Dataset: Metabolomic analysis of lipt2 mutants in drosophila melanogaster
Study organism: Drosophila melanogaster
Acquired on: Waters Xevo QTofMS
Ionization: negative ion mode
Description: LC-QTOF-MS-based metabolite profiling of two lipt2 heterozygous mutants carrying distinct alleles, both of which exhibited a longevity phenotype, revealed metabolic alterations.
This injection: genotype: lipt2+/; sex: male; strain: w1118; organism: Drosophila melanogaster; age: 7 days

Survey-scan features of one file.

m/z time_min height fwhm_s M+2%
217.003 2.04 7.6e1 28 -
127.002 2.04 4.6e1 25 -
156.990 2.08 4.7e1 38 -
202.988 2.13 3.0e1 12 -
142.976 2.28 1.8e1 9 -
87.009 2.37 5.0e1 6 -
306.078 2.41 1.8e2 6 10
328.057 2.44 1.8e1 6 -
127.001 2.52 4.7e1 19 -
119.036 2.53 2.2e1 54 -
156.990 2.56 4.3e1 10 -
202.989 2.56 3.4e1 21 -
295.133 2.78 1.9e1 5 -
147.065 2.81 6.1e2 6 -
118.919 2.84 2.1e1 22 -
142.974 2.94 1.7e1 25 -
217.004 2.99 7.8e1 6 -
112.985 3.02 2.2e1 6 -
202.990 3.05 3.0e1 6 -
119.036 3.13 2.4e1 15 -
260.031 3.18 5.2e1 3 -
202.986 3.22 3.2e1 15 -
217.001 3.23 7.9e1 5 -
217.003 3.32 9.5e1 85 -
202.990 3.38 3.1e1 4 -
234.062 3.39 9.4e1 5 -
236.075 3.39 4.1e1 5 -
117.018 3.44 7.9e2 5 -
73.029 3.44 8.2e1 6 -
119.033 3.44 3.9e1 10 -
99.008 3.44 2.3e1 6 -
202.986 3.57 3.6e1 17 -
112.987 3.57 2.1e1 15 -
220.083 3.62 1.5e2 4 -
137.022 3.69 4.4e1 6 -
119.035 3.74 2.5e1 7 -
192.065 3.79 1.6e2 5 -
194.080 3.80 3.0e1 6 -
202.988 3.83 2.9e1 12 -
240.968 3.90 1.9e1 12 -
119.034 3.92 2.5e1 29 -
217.004 3.95 9.3e1 11 -
142.976 3.95 1.9e1 10 -
202.984 3.96 2.8e1 11 -
112.984 3.96 2.5e1 23 -
202.988 3.99 3.8e1 6 -
133.012 4.10 1.1e3 6 1
662.099 4.10 5.7e2 4 8
115.002 4.10 1.9e2 6 -
540.051 4.10 1.7e2 4 -
796.128 4.10 4.3e1 4 -
662.595 4.10 2.2e1 3 -
202.985 4.17 3.2e1 4 -
217.002 4.22 9.8e1 21 -
142.974 4.24 1.7e1 20 -
147.027 4.29 2.3e1 5 -
202.986 4.32 3.5e1 14 -
142.974 4.49 1.8e1 24 -
68.994 4.51 7.5e1 6 -
112.984 4.52 3.3e2 5 -
126.999 4.63 7.0e1 34 -
119.031 4.63 2.1e1 6 -
133.014 4.69 2.0e1 6 -
118.919 4.70 1.9e1 7 -
174.038 4.71 2.2e3 4 -
130.050 4.71 5.5e1 4 -
115.003 4.71 2.7e1 5 -
88.039 4.71 1.8e1 6 -
156.029 4.72 4.2e1 5 -
145.013 4.91 2.9e2 4 -
101.024 4.91 1.2e2 5 -
115.003 4.92 3.4e2 4 -
188.055 4.92 2.0e2 3 -
190.050 4.92 7.8e1 5 -
117.017 4.92 5.3e1 6 -
71.013 4.92 4.2e1 4 -
119.035 4.92 3.0e1 31 -
172.829 4.92 2.2e1 7 -
118.919 4.92 2.2e1 9 -
168.833 4.92 2.1e1 8 -
117.056 4.94 2.9e1 3 -
202.986 5.07 3.6e1 60 -
96.959 5.13 1.7e2 6 -
118.919 5.13 2.2e1 6 -
138.978 5.14 1.7e1 6 -
184.984 5.18 9.2e1 7 -
156.990 5.18 6.2e1 130 -
217.002 5.25 1.2e2 65 -
142.975 5.28 2.0e1 8 -
611.146 5.34 3.8e2 5 -
633.128 5.34 4.2e1 6 -
135.030 5.35 7.9e1 6 -
649.097 5.35 3.5e1 5 -
191.019 5.35 2.4e1 5 -
207.014 5.36 3.3e1 4 -
338.987 5.39 8.4e1 8 -
119.037 5.40 2.9e1 6 -
142.975 5.41 1.9e1 6 -
688.060 5.46 1.5e2 4 -
343.519 5.47 4.5e1 3 -
350.052 5.54 3.9e1 6 -
240.974 5.62 1.6e1 7 -
213.004 5.69 2.9e1 4 -
191.019 5.70 2.3e3 6 -
111.008 5.70 3.5e2 6 -
173.008 5.70 9.7e1 5 -
191.265 5.70 7.2e1 4 -
87.009 5.70 3.2e1 6 -
565.050 5.71 2.9e2 4 -
303.957 5.71 2.2e1 7 -
587.026 5.71 2.0e1 4 -
166.974 5.74 7.7e1 5 -
78.959 5.74 4.9e1 4 -
142.972 5.79 2.2e1 6 -
112.986 5.81 2.7e1 26 -
606.075 5.84 3.6e2 4 -
604.068 5.90 2.8e1 4 -
202.987 5.92 4.1e1 38 -
127.001 5.95 5.8e1 22 -
142.974 6.00 2.4e1 10 -
119.034 6.07 3.5e1 71 -
127.000 6.27 7.6e1 31 -
742.077 6.31 3.3e1 3 -
182.041 6.44 1.7e1 3 -
202.984 6.51 3.0e1 5 -
119.034 6.52 3.2e1 45 -
112.986 6.66 3.4e1 23 -
156.990 7.00 7.5e1 18 -
142.976 7.09 2.0e1 7 -
142.973 7.15 2.1e1 7 -
217.003 7.22 1.3e2 188 -
142.017 7.22 1.8e1 8 -
240.969 7.31 1.6e1 13 -
112.987 7.46 3.4e1 8 -
480.593 7.50 2.5e1 6 -
142.022 7.51 1.7e1 13 -
155.071 7.52 3.6e1 15 -
111.081 7.60 2.1e1 17 -
202.986 7.63 3.7e1 20 -
127.001 7.67 9.6e1 115 -
142.018 7.73 1.8e1 9 -
142.973 7.77 2.3e1 4 -
119.035 7.79 3.9e1 80 -
111.079 7.88 1.9e1 8 -
112.985 7.89 3.7e1 68 -
155.071 7.91 5.7e1 22 -
228.123 8.03 1.9e1 5 -
142.975 8.05 2.3e1 20 -
112.984 8.06 2.7e1 10 -
202.988 8.16 4.8e1 15 -
156.991 8.20 7.1e1 113 -
264.953 8.20 2.7e1 6 -
157.087 8.27 7.9e1 17 -
202.985 8.29 3.5e1 8 -
142.973 8.29 2.3e1 12 -
335.058 8.36 2.2e1 5 -
238.893 8.41 2.5e2 4 -
157.091 8.41 2.5e1 4 -
142.978 8.48 2.1e1 6 -
119.036 8.49 3.0e1 12 -
521.982 8.52 1.5e2 5 -
202.991 8.58 4.3e1 8 -
142.977 8.62 2.3e1 5 -
157.086 8.70 1.8e1 9 -
127.001 8.73 8.2e1 30 -
142.977 8.73 1.9e1 8 -
141.016 8.76 2.6e2 189 -
142.016 8.76 1.8e1 8 -
119.035 8.77 3.7e1 13 -
112.986 8.78 3.9e1 28 -
603.960 8.85 5.2e1 13 -
313.213 8.86 4.8e1 6 -
508.742 8.87 2.2e1 4 -
426.019 8.89 1.4e2 8 -
505.988 8.90 4.3e3 8 5
524.958 8.90 3.6e1 8 -
506.384 8.91 2.0e2 6 -
426.024 8.91 1.5e2 7 5
528.970 8.91 2.7e1 13 -
543.946 8.92 8.0e1 13 -
527.972 8.94 1.7e2 13 -
191.019 8.94 5.4e1 11 -
119.037 8.94 3.0e1 6 -
532.434 8.98 2.6e1 14 -
118.918 8.99 1.8e1 10 -
603.952 9.00 4.6e1 8 -
558.895 9.03 2.4e1 15 -
744.086 9.07 4.6e1 4 -
618.924 9.07 2.9e1 4 -
203.128 9.08 6.5e1 5 -
142.974 9.19 2.0e1 16 -
142.019 9.22 2.0e1 30 -
119.034 9.28 3.9e1 23 -
170.082 9.42 2.6e1 6 -
202.988 9.43 4.9e1 37 -
142.977 9.52 2.9e1 9 -
505.989 9.56 1.9e1 6 -
709.765 9.59 3.9e1 4 -
135.045 9.62 3.1e1 9 -
142.975 9.73 2.5e1 11 -
112.985 9.76 4.4e1 55 -
209.082 9.83 6.9e1 5 -
217.003 9.84 1.2e2 62 -
119.034 9.84 3.8e1 45 -
142.974 9.91 2.5e1 13 -
202.987 10.01 3.9e1 28 -
217.002 10.15 1.0e2 9 -
784.156 10.17 4.2e1 4 -
202.992 10.30 3.8e1 6 -
156.990 10.34 7.8e1 118 -
209.082 10.37 5.4e1 4 -
142.978 10.40 1.8e1 8 -
202.988 10.47 4.3e1 37 -
142.974 10.52 2.3e1 6 -
186.113 10.53 2.1e1 10 -
171.101 10.59 1.8e1 5 -
142.021 10.71 2.1e1 29 -
535.079 10.74 6.8e1 4 -
766.107 10.74 2.8e1 6 -
168.991 11.00 7.3e1 8 -
212.978 11.04 6.0e1 9 -
142.977 11.20 2.9e1 8 -
433.162 11.20 1.8e1 5 -
341.115 11.21 2.2e1 5 -
142.020 11.21 2.2e1 13 -
397.306 11.23 2.6e1 8 -
239.071 11.23 2.3e1 3 -
808.126 11.27 4.7e1 4 -
887.406 11.34 6.3e1 3 -
887.895 11.34 4.9e1 6 -
159.102 11.39 1.8e2 5 -
112.986 11.51 5.1e1 106 -
119.035 11.55 4.6e1 102 -
201.114 11.56 8.4e1 3 -
142.974 11.59 3.1e1 20 -
142.018 11.59 2.5e1 15 -
229.147 11.62 2.5e1 3 -
142.024 11.76 2.0e1 4 -
217.001 11.84 4.8e1 7 -
274.160 11.88 2.1e1 5 -
153.054 11.90 2.2e1 6 -
142.974 11.94 2.8e1 13 -
142.020 11.94 2.0e1 11 -
142.020 12.19 2.5e1 22 -
142.974 12.25 2.9e1 5 -
156.990 12.27 8.4e1 129 -
416.158 12.28 2.7e1 4 -
415.162 12.29 1.2e2 6 -
142.978 12.29 2.4e1 4 -
415.164 12.30 1.2e2 6 -
401.146 12.30 1.1e2 6 -
402.154 12.30 2.7e1 5 -
391.121 12.32 4.5e1 6 -
142.022 12.50 2.4e1 11 -
129.090 12.55 2.7e1 5 -
142.977 12.64 2.9e1 12 -
217.001 12.65 2.1e1 5 -
73.029 12.71 6.7e1 4 -
242.136 12.74 3.0e1 5 -
273.054 12.75 9.2e1 4 -
128.957 12.75 1.7e1 10 -
217.008 12.77 2.1e1 6 -
200.126 12.81 3.1e1 8 -
435.106 12.82 1.1e2 3 -
142.973 12.88 2.9e1 19 -
266.989 12.93 2.1e1 3 -
383.167 12.99 2.5e1 4 -
475.207 13.00 2.9e1 4 -
185.117 13.03 9.2e1 4 -
142.975 13.03 2.5e1 6 -
217.004 13.03 1.7e1 27 -
209.079 13.09 3.7e1 6 -
142.020 13.14 3.1e1 71 -
96.970 13.16 2.3e1 4 -
142.971 13.17 3.1e1 8 -
128.958 13.28 1.8e1 35 -
143.108 13.34 6.9e1 6 -
182.990 13.41 2.4e1 10 -
253.145 13.44 3.5e1 5 -
177.087 13.54 1.9e1 4 -
142.975 13.59 2.4e1 6 -
142.972 13.65 3.6e1 22 -
187.133 13.74 9.1e2 4 -
143.107 13.74 8.5e1 4 -
193.085 13.83 2.0e3 4 -
211.132 13.89 3.6e1 4 -
182.987 13.90 3.4e1 22 -
223.026 13.91 6.2e1 4 -
397.304 13.94 3.0e2 5 5
398.307 13.94 7.4e1 8 -
383.291 13.95 3.1e2 5 -
373.263 13.95 2.4e2 6 -
375.263 13.95 7.3e1 6 -
300.182 13.98 5.6e1 4 -
294.170 13.98 2.5e1 5 -
294.178 13.99 2.2e1 6 -
142.020 13.99 2.2e1 12 -
297.218 14.01 5.3e1 4 -
157.122 14.03 4.8e1 5 -
276.162 14.03 2.4e1 4 -
251.169 14.05 1.8e1 4 -
377.195 14.08 2.1e1 4 -
473.216 14.09 9.1e1 3 -
501.061 14.09 3.1e1 5 -
474.227 14.10 2.1e1 3 -
213.148 14.11 3.7e2 4 -
334.215 14.12 6.1e1 4 -
157.122 14.14 2.6e2 3 -
326.197 14.15 9.3e1 4 -
412.965 14.17 5.0e1 3 -
480.310 14.17 3.0e1 5 -
473.217 14.18 1.8e3 4 6
459.202 14.18 7.2e2 4 5
451.170 14.18 6.9e1 4 -
119.035 14.18 5.2e1 14 -
565.078 14.18 3.6e1 5 -
575.108 14.18 3.4e1 4 -
371.243 14.19 1.4e2 3 -
420.288 14.19 9.5e1 3 -
119.034 14.19 4.8e1 66 -
282.207 14.22 6.0e1 4 -
142.018 14.22 2.4e1 5 -
629.089 14.22 1.7e1 6 -
229.006 14.23 2.8e1 5 -
311.223 14.24 2.5e1 5 -
328.211 14.26 3.8e3 3 -
462.963 14.26 1.4e2 3 -
396.198 14.26 5.5e1 3 -
643.414 14.26 2.2e1 4 -
171.139 14.29 2.4e2 4 -
336.230 14.29 1.5e2 5 -
183.138 14.29 6.7e1 3 -
249.148 14.30 1.4e2 3 -
387.278 14.30 4.5e1 4 -
182.988 14.30 4.2e1 27 -
411.318 14.30 2.0e1 4 -
142.971 14.30 1.9e1 6 -
383.286 14.30 1.8e1 4 -
313.077 14.31 1.1e2 6 -
420.286 14.31 5.4e1 5 -
335.214 14.32 7.6e1 4 -
354.228 14.33 1.3e3 4 -
436.231 14.33 2.2e1 4 -
269.212 14.36 4.9e1 8 -
462.304 14.36 4.8e1 5 -
185.154 14.37 4.7e1 8 -
464.285 14.37 2.5e1 6 -
383.289 14.37 2.3e1 5 -
142.021 14.37 2.2e1 20 -
316.258 14.38 3.3e1 3 -
185.157 14.40 4.7e1 6 -
265.147 14.41 2.6e2 3 -
356.243 14.43 3.1e3 3 -
357.251 14.43 7.3e2 4 -
221.156 14.43 4.2e1 3 -
271.234 14.43 3.1e1 6 -
622.397 14.43 2.2e1 3 -
342.228 14.44 6.7e2 4 -
295.227 14.44 8.6e1 4 -
424.234 14.44 4.2e1 4 -
393.238 14.44 3.5e1 3 -
243.201 14.44 2.1e1 7 -
297.243 14.45 1.3e3 4 -
333.222 14.45 1.8e2 4 -
335.217 14.45 5.8e1 3 -
382.260 14.46 6.5e2 3 -
407.258 14.46 1.6e2 3 -
431.303 14.46 9.6e1 3 -
309.174 14.46 8.8e1 3 -
165.042 14.46 5.0e1 3 -
311.166 14.47 8.6e1 5 -
569.275 14.48 2.0e2 4 -
370.260 14.48 5.1e1 3 -
447.282 14.48 1.9e1 3 -
182.990 14.50 3.0e1 20 -
102.934 14.50 1.9e1 3 -
199.169 14.51 3.2e3 3 -
408.275 14.51 1.5e3 3 -
200.175 14.51 4.9e2 3 -
205.159 14.51 4.0e2 3 -
199.421 14.51 1.5e2 3 -
397.226 14.51 1.4e2 3 -
281.176 14.51 4.4e1 3 -
490.279 14.51 2.0e1 4 -
595.287 14.52 3.3e2 4 -
441.253 14.52 1.3e2 3 -
291.200 14.52 4.5e1 5 -
128.952 14.53 2.3e1 8 -
325.186 14.54 1.1e2 4 -
269.205 14.54 1.6e1 4 -
384.274 14.55 5.7e2 4 -
449.304 14.55 5.0e2 4 -
459.333 14.55 3.1e2 3 -
473.347 14.55 3.1e2 4 -
225.186 14.55 3.0e2 4 -
248.973 14.55 2.8e1 16 -
367.222 14.55 2.6e1 3 -
156.992 14.55 2.3e1 10 -
545.274 14.57 4.3e1 6 -
436.346 14.57 2.2e1 5 -
